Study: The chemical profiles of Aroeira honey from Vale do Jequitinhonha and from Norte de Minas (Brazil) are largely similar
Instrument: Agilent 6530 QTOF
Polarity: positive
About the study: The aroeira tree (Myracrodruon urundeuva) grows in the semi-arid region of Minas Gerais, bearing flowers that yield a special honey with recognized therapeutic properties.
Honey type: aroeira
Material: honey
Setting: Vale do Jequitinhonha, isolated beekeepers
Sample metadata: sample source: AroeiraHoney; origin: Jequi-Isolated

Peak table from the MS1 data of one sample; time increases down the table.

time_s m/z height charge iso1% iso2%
426 391.282 1.3e3 - - -
426 166.962 9.4e2 - - -
426 107.075 2.3e3 - - -
426 106.973 1.1e3 - - -
426 273.187 8.8e2 - - -
426 255.271 8.6e2 - - -
427 441.804 9.1e2 - - -
427 501.159 1.5e3 - - -
427 134.060 1.1e3 - - -
427 176.070 1.0e3 - - -
428 107.050 2.1e3 - - -
428 446.204 2.1e3 1 26 -
428 512.375 1.4e3 - - -
428 309.094 1.4e3 - - -
428 170.997 1.1e3 - - -
428 151.086 9.8e2 - - -
428 133.067 8.3e2 - - -
429 137.964 1.5e3 - - -
429 513.379 8.3e2 - - -
429 123.100 2.2e3 - - -
429 114.068 9.8e2 - - -
429 245.079 8.7e2 - - -
430 349.140 2.5e3 1 32 -
430 276.123 1.6e3 - - -
430 248.128 9.5e2 - - -
430 286.158 9.4e2 - - -
430 331.129 2.6e3 - - -
430 309.126 9.4e2 - - -
430 145.075 9.1e2 - - -
431 127.072 1.4e3 - - -
431 446.202 1.8e3 - - -
431 224.092 1.1e3 - - -
432 134.942 1.1e3 - - -
432 109.102 1.0e3 - - -
432 102.946 9.4e2 - - -
432 351.079 8.4e2 - - -
432 391.282 1.1e3 - - -
432 393.301 8.7e2 - - -
433 299.113 1.8e3 - - -
433 114.954 1.0e3 - - -
433 231.084 9.8e2 - - -
433 166.958 9.6e2 - - -
433 113.000 8.5e2 - - -
433 234.148 1.3e3 - - -
433 111.093 8.9e2 - - -
433 216.982 8.8e2 - - -
433 111.046 8.8e2 - - -
434 134.097 1.3e3 - - -
434 150.115 1.0e3 - - -
434 365.108 1.0e3 - - -
434 167.034 8.6e2 - - -
435 114.063 1.2e3 - - -
435 223.064 9.4e2 - - -
435 123.080 8.7e2 - - -
435 132.100 1.0e3 - - -
435 110.070 1.0e3 - - -
435 289.098 9.2e2 - - -
436 248.128 1.2e3 - - -
436 238.107 1.1e3 - - -
436 414.271 1.0e3 - - -
436 148.076 2.5e3 - - -
436 109.102 1.2e3 - - -
437 194.118 2.5e3 - - -
437 192.101 1.5e3 - - -
437 216.124 8.8e2 - - -
437 190.087 2.0e3 - - -
437 234.149 1.4e3 - - -
437 144.103 1.2e3 - - -
437 135.080 9.0e2 - - -
438 441.801 1.1e3 - - -
438 225.123 1.1e3 - - -
438 303.147 9.3e2 - - -
438 286.156 9.0e2 - - -
438 123.117 1.7e3 - - -
438 191.119 1.6e3 - - -
438 395.183 9.3e2 - - -
439 268.145 1.8e3 - - -
439 414.267 9.8e2 - - -
439 109.946 8.4e2 - - -
439 279.160 1.4e3 - - -
439 104.108 9.0e2 - - -
440 123.061 3.0e3 - - -
440 315.157 1.9e3 - - -
440 129.047 1.3e3 - - -
440 135.044 8.9e2 - - -
440 161.096 8.8e2 - - -
440 105.034 8.7e2 - - -
440 201.075 8.4e2 - - -
440 103.055 1.5e3 - - -
440 142.086 1.2e3 - - -
440 176.069 1.2e3 - - -
440 228.041 1.1e3 - - -
440 273.182 1.1e3 - - -
440 137.063 1.0e3 - - -
440 236.150 8.8e2 - - -
441 110.071 1.3e3 - - -
441 222.026 1.3e3 - - -
441 139.107 1.2e3 - - -
441 126.966 8.4e2 - - -
442 303.145 1.3e3 - - -
442 265.024 1.1e3 - - -
442 245.083 1.1e3 - - -
442 313.123 1.1e3 - - -
443 185.112 1.6e3 - - -
443 509.176 1.4e3 - - -
443 216.982 9.2e2 - - -
443 166.959 1.3e3 - - -
443 207.033 9.5e2 - - -
443 233.136 8.8e2 - - -
444 351.078 1.4e3 - - -
444 441.808 1.1e3 - - -
444 102.948 8.4e2 - - -
444 131.071 8.4e2 - - -
444 334.140 1.6e3 - - -
444 124.039 1.1e3 - - -
444 170.996 9.6e2 - - -
445 428.183 2.6e3 1 38 -
445 329.173 2.3e3 - - -
445 145.079 1.5e3 - - -
445 129.103 1.4e3 - - -
446 149.060 2.1e3 - - -
446 135.054 1.7e3 - - -
446 130.086 1.1e3 - - -
446 311.137 9.5e2 - - -
446 154.050 2.2e3 - - -
446 134.943 8.4e2 - - -
447 158.061 2.4e3 - - -
447 382.149 1.5e3 - - -
447 263.128 8.4e2 - - -
447 316.996 8.3e2 - - -
447 258.171 2.0e3 - - -
447 170.998 8.7e2 - - -
448 216.103 2.9e3 - - -
448 255.269 8.5e2 - - -
448 310.094 1.9e3 - - -
448 179.071 1.8e3 - - -
448 124.963 1.1e3 - - -
448 227.121 8.5e2 - - -
449 365.105 1.4e3 - - -
449 217.109 1.3e3 - - -
450 341.143 1.3e3 - - -
450 322.128 1.2e3 - - -
450 141.961 9.9e2 - - -
450 261.128 8.8e2 - - -
451 152.904 1.6e3 - - -
451 116.932 1.4e3 - - -
451 264.123 1.1e3 - - -
451 129.101 1.0e3 - - -
451 146.062 2.3e3 - - -
451 152.980 1.5e3 - - -
451 189.078 9.2e2 - - -
452 116.931 1.7e3 - - -
452 190.086 1.6e3 - - -
452 193.931 1.2e3 - - -
452 109.101 1.0e3 - - -
452 238.144 1.0e3 - - -
453 317.115 8.3e2 - - -
453 373.186 1.9e3 - - -
453 105.037 1.2e3 - - -
453 122.057 1.1e3 - - -
453 178.086 1.1e3 - - -
453 106.972 8.9e2 - - -
454 373.183 2.2e3 - - -
454 207.031 9.2e2 - - -
454 313.127 2.3e3 - - -
454 367.099 1.6e3 - - -
454 135.044 1.1e3 - - -
454 351.080 1.1e3 - - -
454 176.071 1.0e3 - - -
454 501.158 8.8e2 - - -
455 502.192 1.4e3 - - -
455 123.116 1.4e3 - - -
455 175.920 1.1e3 - - -
455 102.945 1.0e3 - - -
455 943.993 9.3e2 - - -
455 170.996 8.7e2 - - -
455 591.125 8.2e2 - - -
456 109.066 1.4e3 - - -
456 521.205 1.4e3 - - -
456 164.072 9.1e2 - - -
456 203.082 9.0e2 - - -
456 116.071 8.4e2 - - -
456 109.078 9.6e2 - - -
456 223.066 9.1e2 - - -
457 303.147 1.1e3 - - -
457 363.114 9.2e2 - - -
457 167.035 8.5e2 - - -
457 134.096 1.4e3 - - -
457 234.147 1.0e3 - - -
457 227.126 9.9e2 - - -
457 261.046 8.7e2 - - -
458 109.029 8.9e2 - - -
459 202.086 1.1e3 - - -
459 134.942 1.0e3 - - -
459 194.119 1.3e3 - - -
459 280.156 9.4e2 - - -
460 142.948 1.1e3 - - -
460 158.154 9.7e2 - - -
460 233.138 9.5e2 - - -
460 114.065 8.2e2 - - -
